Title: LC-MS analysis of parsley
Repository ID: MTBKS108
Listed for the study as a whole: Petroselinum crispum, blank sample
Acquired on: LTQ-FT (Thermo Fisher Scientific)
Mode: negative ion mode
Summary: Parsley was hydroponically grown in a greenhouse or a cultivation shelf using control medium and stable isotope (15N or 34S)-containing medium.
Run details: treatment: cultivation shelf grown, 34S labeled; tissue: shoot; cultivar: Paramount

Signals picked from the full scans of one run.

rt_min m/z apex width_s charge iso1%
45.22 904.3081 2.7e4 23 - -
45.26 1133.4134 7.5e4 11 1 62
45.26 747.2357 4.7e4 13 - -
45.26 915.3515 3.4e4 11 1 39
45.30 663.2672 1.1e5 13 1 40
45.30 387.1661 1.1e5 13 1 24
45.30 565.1562 7.8e4 9 1 20
45.30 549.2558 7.6e4 11 - -
45.30 591.2661 5.3e4 16 - -
45.30 1017.2891 3.5e4 11 - -
45.30 477.1616 2.1e4 11 - -
45.34 1080.2875 1.2e5 7 - -
45.34 798.2130 1.2e5 9 2 124
45.34 1362.8664 9.9e4 7 - -
45.34 725.1571 4.6e4 9 - -
45.34 1343.8993 4.1e4 41 - -
45.34 614.1633 4.0e4 16 - -
45.34 690.9343 3.9e4 16 - -
45.34 849.3415 3.9e4 11 - -
45.34 552.7483 3.3e4 16 - -
45.34 767.2975 3.3e4 9 - -
45.34 975.2071 3.2e4 11 - -
45.34 1227.4169 3.1e4 9 - -
45.34 502.4986 2.3e4 20 - -
45.37 1333.3437 1.2e5 11 2 103
45.37 847.2213 9.2e4 30 - -
45.37 519.2150 7.1e4 72 - -
45.37 516.9753 7.1e4 68 - -
45.37 841.1335 3.8e4 38 - -
45.37 1062.3015 3.7e4 17 - -
45.37 559.4523 3.3e4 66 - -
45.37 931.2522 3.2e4 11 - -
45.37 518.0928 2.8e4 70 - -
45.37 560.7612 2.7e4 70 - -
45.41 843.1052 1.2e5 70 - -
45.41 1053.3489 8.7e4 19 1 57
45.41 605.1880 6.5e4 24 1 40
45.41 489.1977 5.8e4 15 - -
45.41 1129.7943 5.7e4 28 2 220
45.41 1348.9417 4.1e4 36 - -
45.41 839.1695 4.0e4 72 - -
45.41 479.8521 3.9e4 72 - -
45.41 482.4274 3.5e4 68 - -
45.41 449.9442 2.2e4 62 - -
45.45 698.1653 9.7e4 28 1 20
45.45 483.7255 4.4e4 70 - -
45.45 869.7214 3.3e4 26 2 54
45.45 480.1723 2.7e4 64 - -
45.45 516.2333 2.7e4 63 - -
45.45 448.2611 2.3e4 60 - -
45.45 954.5929 2.2e4 34 - -
45.45 749.4294 2.1e4 68 - -
45.48 1163.2623 9.0e4 20 1 62
45.48 964.8375 8.7e4 68 - -
45.48 612.1540 5.0e4 40 - -
45.48 667.1513 4.8e4 20 - -
45.48 1381.8851 4.3e4 51 - -
45.48 1131.2989 4.1e4 13 - -
45.48 518.4662 3.7e4 68 - -
45.48 480.4932 3.6e4 64 - -
45.48 847.7206 3.2e4 28 - -
45.48 1155.4103 3.2e4 15 1 80
45.48 845.1888 3.0e4 30 - -
45.48 563.1239 2.7e4 34 - -
45.52 962.2551 7.7e4 68 - -
45.52 669.2404 7.3e4 17 - -
45.52 959.6867 6.4e4 70 - -
45.52 1233.3893 5.2e4 11 1 74
45.52 1125.8888 4.7e4 66 - -
45.52 1354.0207 4.0e4 42 - -
45.52 610.1367 3.9e4 28 - -
45.52 966.1336 3.3e4 66 - -
45.52 789.6820 3.0e4 32 - -
45.52 1129.4253 2.8e4 33 - -
45.52 519.5901 2.8e4 68 - -
45.52 566.1485 2.7e4 38 - -
45.52 977.2952 2.5e4 13 - -
45.52 480.8147 2.4e4 72 - -
45.55 967.4335 7.1e4 70 - -
45.55 690.9585 5.1e4 15 - -
45.55 1023.2631 4.3e4 17 - -
45.55 615.7982 3.9e4 68 - -
45.55 1105.5203 3.9e4 47 - -
45.55 613.6960 3.8e4 51 - -
45.55 845.0869 3.7e4 62 - -
45.55 851.2994 3.6e4 19 - -
45.55 1127.2186 3.5e4 30 1 58
45.55 1261.5175 2.7e4 15 - -
45.55 1127.3329 2.5e4 26 1 76
45.59 453.1977 7.2e4 11 - -
45.59 614.2002 5.7e4 25 - -
45.59 610.5696 5.4e4 68 - -
45.59 949.2269 4.9e4 20 - -
45.59 1316.3445 4.8e4 17 - -
45.59 552.7852 4.6e4 25 - -
45.59 674.4884 4.0e4 68 - -
45.59 963.2401 3.1e4 11 1 59
45.59 502.5284 2.3e4 23 - -
45.59 698.3676 2.3e4 31 - -
45.59 368.5249 2.2e4 21 - -
45.62 562.9562 8.4e4 70 - -
45.62 509.2241 7.9e4 17 - -
45.62 561.1988 6.4e4 68 - -
45.62 465.1981 6.0e4 11 - -
45.62 673.2256 4.6e4 70 - -
45.62 1316.0102 4.4e4 26 - -
45.62 1190.2844 4.3e4 22 1 49
45.62 845.6903 3.9e4 22 - -
45.62 483.0756 3.7e4 70 - -
45.62 1177.3023 2.9e4 22 - -
45.62 451.0731 2.3e4 64 - -
45.66 612.6504 9.4e4 68 - -
45.66 614.7453 9.0e4 70 - -
45.66 517.7197 8.1e4 70 - -
45.66 750.2116 8.0e4 64 - -
45.66 562.0761 7.2e4 70 - -
45.66 747.0936 7.1e4 66 - -
45.66 1120.6248 6.9e4 66 - -
45.66 1124.1282 6.4e4 62 - -
45.66 1037.3525 5.8e4 21 1 57
45.66 1122.3744 5.6e4 40 - -
45.66 560.3242 5.6e4 68 - -
45.66 481.1363 5.6e4 68 - -
45.66 563.8390 5.0e4 72 - -
45.66 847.0781 4.6e4 68 - -
45.66 415.1975 4.6e4 15 - -
45.66 482.1041 4.2e4 66 - -
45.66 518.8403 4.1e4 68 - -
45.66 1315.6766 4.1e4 22 - -
45.66 1053.3008 3.5e4 15 2 117
45.66 561.6371 3.1e4 70 - -
45.66 751.7800 3.0e4 45 - -
45.66 1107.8079 3.0e4 31 - -
45.66 517.3469 2.9e4 58 - -
45.66 520.3422 2.8e4 64 - -
45.66 609.1596 2.6e4 40 1 46
45.66 520.0913 2.4e4 68 - -
45.66 1173.2188 2.2e4 19 - -
45.70 677.0285 6.5e4 70 - -
45.70 748.6492 6.5e4 64 - -
45.70 614.2126 5.5e4 7 - -
45.70 552.7950 5.2e4 17 - -
45.70 675.7561 4.7e4 68 - -
45.70 789.6964 3.6e4 13 - -
45.70 671.9673 3.5e4 66 - -
45.70 905.2729 3.5e4 15 - -
45.70 450.5079 3.0e4 68 - -
45.70 502.5404 2.9e4 13 - -
45.70 520.2166 2.8e4 64 2 89
45.70 1336.3806 2.7e4 15 - -
45.70 951.2789 2.6e4 11 - -
45.70 520.9694 2.4e4 36 - -
45.74 769.2561 8.1e4 15 1 33
45.74 341.1242 8.1e4 17 1 21
45.74 909.2586 6.9e4 13 1 61
45.74 843.2941 6.4e4 13 - -
45.74 1051.3325 4.6e4 15 1 56
45.74 1217.3580 4.5e4 13 1 62
45.74 1341.3583 4.1e4 15 2 153
45.74 417.1768 3.9e4 23 - -
45.77 1059.2833 8.9e4 15 2 113
45.77 552.7805 4.5e4 35 - -
45.77 487.1821 3.8e4 13 - -
45.77 653.2086 3.8e4 17 - -
45.77 609.2190 3.2e4 14 - -
45.81 831.2941 9.2e4 14 1 47
45.81 427.1246 6.6e4 16 - -
45.81 1173.3688 4.8e4 19 1 59
45.81 983.3435 3.3e4 23 1 57
45.81 709.2732 2.4e4 21 - -
45.84 489.1978 9.1e4 16 1 32
45.84 723.1410 3.5e4 14 - -
45.84 971.3427 3.4e4 23 1 47
45.84 1144.8144 2.8e4 12 - -
45.84 839.2260 2.7e4 16 - -
45.84 871.3242 2.5e4 12 - -
45.87 1025.3160 7.8e4 12 1 51
45.87 801.2256 2.4e4 14 - -
45.87 611.2554 2.2e4 14 - -
45.90 1257.4294 4.7e4 25 1 71
45.90 847.2338 2.8e4 10 1 39
45.90 1219.3950 2.7e4 12 1 61
45.90 727.3752 2.5e4 16 - -
45.90 611.1976 2.4e4 16 1 38
45.93 871.1941 7.0e4 20 1 45
45.93 897.2680 3.0e4 12 1 60
45.93 1121.4126 2.3e4 10 1 47
45.97 769.3865 7.7e4 36 1 37
45.97 499.2190 4.4e4 12 - -
45.97 1034.2883 4.4e4 14 1 35
45.97 1155.4161 2.2e4 12 1 66
46.01 591.2661 1.0e5 15 1 30
46.01 899.2843 7.0e4 15 1 46
46.01 767.3708 6.0e4 24 1 38
46.01 1011.2428 5.3e4 13 1 59
46.01 1142.2975 4.0e4 9 2 135
46.01 781.1830 3.5e4 20 1 59
46.01 367.1035 2.9e4 30 - -
46.04 860.2206 7.5e4 11 2 80
46.04 1191.3451 4.5e4 11 1 62
